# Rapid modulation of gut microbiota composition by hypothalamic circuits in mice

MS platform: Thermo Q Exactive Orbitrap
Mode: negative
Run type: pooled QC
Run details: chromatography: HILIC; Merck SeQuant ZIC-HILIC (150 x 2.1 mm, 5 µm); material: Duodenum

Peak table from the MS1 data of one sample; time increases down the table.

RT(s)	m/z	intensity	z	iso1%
576	63.9925	1.1e5	-	-
576	228.9826	9.7e4	-	-
576	146.9670	9.3e4	-	-
576	320.1286	8.5e4	-	-
576	137.0256	7.4e4	-	-
576	116.9084	6.8e4	-	-
576	460.2206	6.6e4	-	-
576	344.1833	6.3e4	-	-
576	194.9062	6.1e4	-	-
576	90.9890	6.0e4	-	-
576	153.0316	5.8e4	-	-
576	156.0063	5.4e4	-	-
576	450.2115	5.1e4	-	-
576	62.9853	4.8e4	-	-
576	128.8793	3.3e4	-	-
579	385.2091	3.3e5	-	-
579	115.0050	3.2e5	-	-
579	288.9086	2.9e5	-	-
579	232.9249	2.7e5	-	-
579	316.1515	1.8e5	-	-
579	211.9318	1.7e5	-	-
579	154.9484	1.4e5	-	-
579	237.9503	1.3e5	-	-
579	80.9653	1.1e5	-	-
579	290.1174	1.1e5	-	-
579	172.8687	1.1e5	-	-
579	126.8822	1.0e5	-	-
579	173.9583	1.0e5	-	-
579	238.0206	9.7e4	-	-
579	107.9950	7.4e4	-	-
579	326.0945	6.5e4	-	-
579	162.8952	4.6e4	-	-
579	127.9405	4.2e4	-	-
582	130.0885	4.2e5	1	8
582	116.0729	3.8e5	-	-
582	150.0240	3.7e5	-	-
582	132.9557	2.5e5	-	-
582	357.2142	1.9e5	-	-
582	297.1185	1.9e5	-	-
582	314.1720	1.4e5	-	-
582	229.0040	1.1e5	-	-
582	145.0518	1.1e5	-	-
582	146.0292	1.1e5	-	-
582	642.3477	1.0e5	-	-
582	294.1228	9.8e4	-	-
582	313.0533	6.4e4	-	-
582	122.0868	5.6e4	-	-
582	150.9717	4.5e4	-	-
582	120.9026	2.8e4	-	-
585	219.0813	4.7e5	-	-
585	214.8805	4.3e5	-	-
585	159.8797	3.9e5	-	-
585	594.2409	3.9e5	1	36
585	253.0958	3.5e5	-	-
585	334.1440	3.4e5	-	-
585	275.0535	1.8e5	-	-
585	395.1705	1.7e5	-	-
585	216.8774	1.5e5	-	-
585	159.9729	1.3e5	-	-
585	143.8661	1.2e5	-	-
585	280.1147	1.1e5	-	-
585	146.9397	9.9e4	-	-
585	210.9697	7.5e4	-	-
585	277.0509	7.3e4	-	-
585	168.8372	6.2e4	-	-
589	278.1144	5.3e5	-	-
589	330.1671	3.6e5	1	17
589	463.1864	1.4e5	-	-
589	456.2461	9.8e4	-	-
589	154.0587	6.4e4	-	-
589	187.0985	4.5e4	-	-
589	175.0032	3.1e4	-	-
589	150.9926	2.8e4	-	-
592	131.0362	3.9e5	-	-
592	293.0487	3.8e5	-	-
592	149.0465	3.7e5	-	-
592	148.0449	3.1e5	-	-
592	332.1826	2.8e5	-	-
592	285.0825	1.9e5	-	-
592	445.2301	1.4e5	-	-
592	341.1831	1.2e5	-	-
592	387.1885	9.7e4	-	-
592	85.0299	9.6e4	-	-
592	474.2567	8.6e4	-	-
592	239.0774	7.5e4	-	-
592	141.9868	7.4e4	-	-
592	158.9921	6.5e4	-	-
592	172.0988	6.4e4	-	-
592	117.0570	5.4e4	-	-
592	165.0202	5.0e4	-	-
592	183.0002	4.7e4	-	-
592	191.9949	4.6e4	-	-
592	127.0050	3.5e4	-	-
595	248.0539	2.4e5	-	-
595	401.2042	1.7e5	-	-
595	370.1573	1.7e5	-	-
595	142.9827	1.6e5	-	-
595	165.0414	1.1e5	-	-
595	428.2512	7.5e4	-	-
595	326.1305	5.4e4	-	-
598	529.2620	3.6e5	-	-
598	386.2044	2.9e5	-	-
598	329.1829	2.8e5	-	-
598	365.1594	1.4e5	-	-
598	273.0200	9.6e4	-	-
598	391.1655	9.0e4	-	-
598	430.2308	8.1e4	-	-
598	159.0674	8.0e4	-	-
598	351.1527	6.5e4	-	-
598	486.2564	4.6e4	-	-
602	296.9814	3.0e5	-	-
602	324.1332	1.6e5	-	-
602	302.0728	1.4e5	-	-
602	408.8811	1.3e5	1	26
602	359.1937	1.3e5	-	-
602	360.1779	9.8e4	-	-
602	132.0314	6.2e4	-	-
602	310.9318	5.2e4	-	-
602	187.9360	4.8e4	-	-
602	388.8764	4.0e4	-	-
605	174.0417	5.1e5	-	-
605	390.8702	3.7e5	1	26
605	249.0914	2.8e5	-	-
605	190.9293	2.7e5	-	-
605	179.0683	2.2e5	-	-
605	132.9556	1.9e5	-	-
605	409.1861	1.8e5	-	-
605	338.1489	1.2e5	-	-
605	157.9322	1.2e5	-	-
605	346.1620	9.9e4	-	-
605	118.9053	7.3e4	-	-
605	300.1563	6.2e4	-	-
605	460.2408	5.8e4	-	-
605	259.8157	5.3e4	-	-
605	133.0101	4.4e4	-	-
605	189.9408	4.3e4	-	-
605	240.9109	3.9e4	-	-
608	315.1674	4.2e5	-	-
608	91.0277	3.8e5	-	-
608	351.1437	2.9e5	-	-
608	157.9772	2.1e5	-	-
608	389.2039	1.0e5	-	-
608	141.8690	8.4e4	-	-
608	90.9860	7.1e4	-	-
608	122.9769	6.6e4	-	-
608	471.2572	6.0e4	-	-
608	143.9530	4.6e4	-	-
608	180.9007	3.5e4	-	-
608	780.1996	3.1e4	-	-
611	378.1631	2.3e5	-	-
611	354.1441	1.0e5	-	-
611	129.9375	8.8e4	-	-
611	400.2205	8.3e4	-	-
611	352.1516	7.9e4	-	-
611	422.1891	5.9e4	-	-
611	202.9297	5.4e4	-	-
611	204.9325	5.3e4	-	-
611	115.0161	3.9e4	-	-
611	222.9031	3.9e4	-	-
611	124.9852	3.5e4	-	-
614	221.9032	4.0e5	-	-
614	249.9422	3.9e5	-	-
614	267.9525	3.2e5	-	-
614	186.9346	2.9e5	-	-
614	203.9372	2.8e5	-	-
614	184.9934	2.7e5	-	-
614	244.1303	2.6e5	-	-
614	318.1671	1.8e5	-	-
614	345.1780	1.8e5	-	-
614	374.0939	1.4e5	-	-
614	113.0006	1.2e5	-	-
614	185.9482	9.3e4	-	-
614	174.9557	6.7e4	-	-
614	159.0787	5.5e4	-	-
614	144.0677	5.1e4	-	-
614	188.8622	5.0e4	-	-
614	431.2150	4.2e4	-	-
614	170.8718	4.2e4	-	-
614	189.0776	3.6e4	-	-
614	453.2856	3.5e4	-	-
614	179.0357	3.2e4	-	-
617	68.9958	5.4e5	-	-
617	256.0284	4.8e5	-	-
617	233.9302	4.2e5	-	-
617	214.8805	3.3e5	-	-
617	191.8560	2.2e5	-	-
617	188.9427	1.7e5	-	-
617	185.8665	1.7e5	-	-
617	223.9004	1.6e5	-	-
617	114.0573	1.6e5	-	-
617	175.9427	1.1e5	-	-
617	216.8774	1.1e5	-	-
617	231.9199	1.1e5	-	-
617	231.9223	6.9e4	-	-
617	320.1287	6.5e4	-	-
617	147.0134	3.1e4	-	-
621	111.0213	4.4e5	-	-
621	91.0282	3.3e5	-	-
621	209.9347	2.7e5	1	12
621	332.1251	1.6e5	-	-
621	296.9407	1.3e5	-	-
621	286.9506	9.9e4	-	-
621	297.1185	9.1e4	-	-
621	513.2678	8.9e4	-	-
621	142.9450	8.7e4	-	-
621	103.0047	8.1e4	-	-
621	351.1525	7.8e4	-	-
621	137.0369	7.8e4	-	-
621	144.0314	7.4e4	-	-
621	91.0205	7.4e4	-	-
621	236.9713	7.0e4	-	-
621	118.0240	6.3e4	-	-
621	425.1807	5.9e4	-	-
621	371.1936	5.6e4	-	-
621	98.0255	5.1e4	-	-
621	197.0229	4.7e4	-	-
624	286.9117	5.0e5	-	-
624	146.9671	4.0e5	-	-
624	313.9307	3.2e5	-	-
624	164.0726	3.1e5	-	-
624	444.2097	2.8e5	-	-
624	236.9535	2.8e5	1	24
624	232.9249	2.7e5	-	-
624	237.9504	2.5e5	-	-
624	116.9298	2.5e5	-	-
624	288.9087	2.1e5	-	-
624	180.9739	1.4e5	-	-
624	375.1884	1.4e5	-	-
624	278.9299	1.3e5	-	-
624	96.9610	1.1e5	-	-
624	197.0674	8.2e4	-	-
624	364.8896	6.5e4	-	-
624	302.8977	6.4e4	3	51
624	114.0208	6.4e4	-	-
624	151.0623	6.3e4	-	-
624	299.9188	5.2e4	-	-
624	233.9246	5.0e4	-	-
624	224.0417	4.3e4	-	-
624	246.9272	3.3e4	-	-
627	173.0940	4.4e5	-	-
627	75.0090	3.7e5	-	-
627	293.9773	2.3e5	-	-
627	182.9972	1.1e5	-	-
627	287.9113	1.0e5	-	-
627	194.9065	9.3e4	-	-
627	278.9844	8.2e4	-	-
627	381.1633	7.2e4	-	-
627	126.9062	7.1e4	-	-
627	234.9218	4.2e4	-	-
627	268.9013	3.4e4	-	-
627	141.0207	2.9e4	-	-
630	144.9245	2.1e5	-	-
630	88.0045	9.1e4	-	-
630	72.9932	9.0e4	-	-
630	249.9220	8.6e4	-	-
630	100.9344	8.5e4	-	-
630	104.0363	7.7e4	-	-
630	205.0360	6.2e4	-	-
630	362.8753	6.0e4	-	-
630	300.9010	5.4e4	-	-
630	614.3164	5.0e4	-	-
630	160.0448	4.9e4	-	-
630	208.0830	3.2e4	-	-
630	172.0270	2.6e4	-	-
630	164.0478	2.3e4	-	-
633	90.9808	4.0e5	-	-
633	274.1404	2.4e5	-	-
633	151.0272	2.3e5	-	-
633	146.0833	1.8e5	-	-
633	219.9634	1.2e5	-	-
633	208.0549	9.5e4	-	-
633	177.0413	7.6e4	-	-
633	192.9295	7.3e4	-	-
633	224.0781	7.1e4	-	-
633	387.1885	6.4e4	-	-
633	337.1368	6.3e4	-	-
633	373.1728	5.6e4	-	-
633	248.0775	5.5e4	-	-
633	314.9303	5.2e4	-	-
633	223.0465	5.0e4	-	-
633	229.1559	3.5e4	-	-
637	258.1456	2.1e5	-	-
637	277.0860	1.4e5	-	-
637	274.0904	9.0e4	-	-
637	140.9817	7.2e4	-	-
637	329.1832	5.0e4	-	-
640	68.9958	4.1e5	-	-
640	80.9655	3.6e5	-	-
640	152.9874	3.2e5	-	-
640	301.1515	3.2e5	-	-
640	244.1302	2.9e5	-	-
640	190.0189	9.3e4	-	-
640	98.9498	7.0e4	-	-
640	112.0416	5.2e4	-	-
643	129.9769	2.6e5	-	-
643	174.9084	2.5e5	-	-
643	83.0255	1.8e5	-	-
643	145.9509	1.4e5	-	-
643	125.0005	6.6e4	-	-
643	142.9993	4.2e4	-	-
646	364.8700	1.1e5	-	-
646	92.0351	5.1e4	-	-
649	128.9527	9.8e4	-	-
649	136.0354	4.5e4	-	-
652	118.9320	2.8e5	-	-
652	196.9475	1.2e5	-	-
652	120.9291	8.3e4	-	-
656	128.9996	1.2e5	-	-
656	128.9213	1.1e5	-	-
656	172.9866	5.5e4	-	-
659	91.0279	4.8e5	-	-
659	125.0056	3.1e5	-	-
659	121.0055	3.4e4	-	-
662	163.0259	4.2e5	-	-
662	130.0521	3.1e5	-	-
662	191.9955	3.0e5	-	-
662	140.0365	4.9e4	-	-
665	341.1093	4.4e5	-	-
665	377.0858	4.1e5	-	-
665	160.0625	2.3e5	-	-
665	455.1015	1.8e5	-	-
665	144.9245	1.2e5	-	-
665	90.9940	1.2e5	-	-
665	91.0289	6.8e4	-	-
665	156.0063	3.4e4	-	-
668	460.1666	4.4e5	-	-
668	86.0000	3.1e5	-	-
668	331.1620	2.7e5	-	-
668	129.9769	2.6e5	-	-
668	187.9425	2.3e5	-	-
668	232.9321	2.1e5	-	-
668	175.0257	2.0e5	-	-
668	83.0255	2.0e5	-	-
668	459.2204	1.9e5	-	-
668	304.1510	1.6e5	-	-
668	345.1779	1.5e5	-	-
668	203.9371	1.3e5	-	-
668	274.1403	1.3e5	-	-
668	130.9311	1.2e5	-	-
668	173.0100	1.2e5	-	-
668	219.9634	1.1e5	-	-
668	154.9997	1.1e5	-	-
668	500.2460	9.8e4	-	-
668	169.0516	9.4e4	-	-
668	173.9584	9.4e4	-	-
668	157.9772	8.0e4	-	-
668	96.0099	7.6e4	-	-
668	168.9820	6.8e4	-	-
668	191.0204	5.3e4	-	-
668	103.0048	4.8e4	-	-
668	152.9970	3.1e4	-	-
672	229.9372	1.2e5	-	-
672	149.0466	8.4e4	-	-
672	91.0188	8.1e4	-	-
672	72.9932	6.5e4	-	-
672	114.0207	4.1e4	-	-
672	139.0048	4.0e4	-	-
675	165.0313	3.3e4	-	-
678	283.1132	3.8e5	-	-
678	273.0198	1.8e5	-	-
678	235.9263	1.0e5	-	-
678	91.0232	8.2e4	-	-
678	327.2331	3.0e4	-	-
681	173.0941	1.6e5	-	-
681	117.0571	5.5e4	-	-
681	143.0360	5.2e4	-	-
681	82.9466	4.6e4	-	-
681	154.0586	3.3e4	-	-
684	68.9958	4.1e5	-	-
684	90.9815	3.8e5	-	-
684	178.9736	3.3e5	-	-
684	78.9593	2.3e5	-	-
684	187.1095	2.0e5	-	-
684	221.0606	2.0e5	-	-
684	156.9917	1.3e5	-	-
684	135.9721	1.0e5	-	-
684	182.9806	9.0e4	-	-
684	90.9861	5.9e4	-	-
684	254.9813	3.5e4	-	-
684	141.9867	3.4e4	-	-
684	160.0446	2.7e4	-	-
688	235.9538	5.5e5	-	-
688	132.8690	4.4e5	-	-
688	134.8664	2.9e5	-	-
688	142.9828	1.7e5	-	-
688	136.8643	1.1e5	-	-
688	103.0409	6.6e4	-	-
688	126.9062	6.1e4	-	-
688	63.9926	4.6e4	-	-
688	310.9316	3.4e4	-	-
691	337.0777	4.1e5	-	-
691	86.0000	3.7e5	-	-
691	236.0154	3.0e5	-	-
691	168.0286	2.3e5	-	-
691	296.9815	9.4e4	-	-
691	129.0399	7.9e4	-	-
691	116.9298	7.1e4	-	-
691	390.8703	3.6e4	-	-
691	312.0951	3.1e4	-	-
691	158.9920	3.0e4	-	-
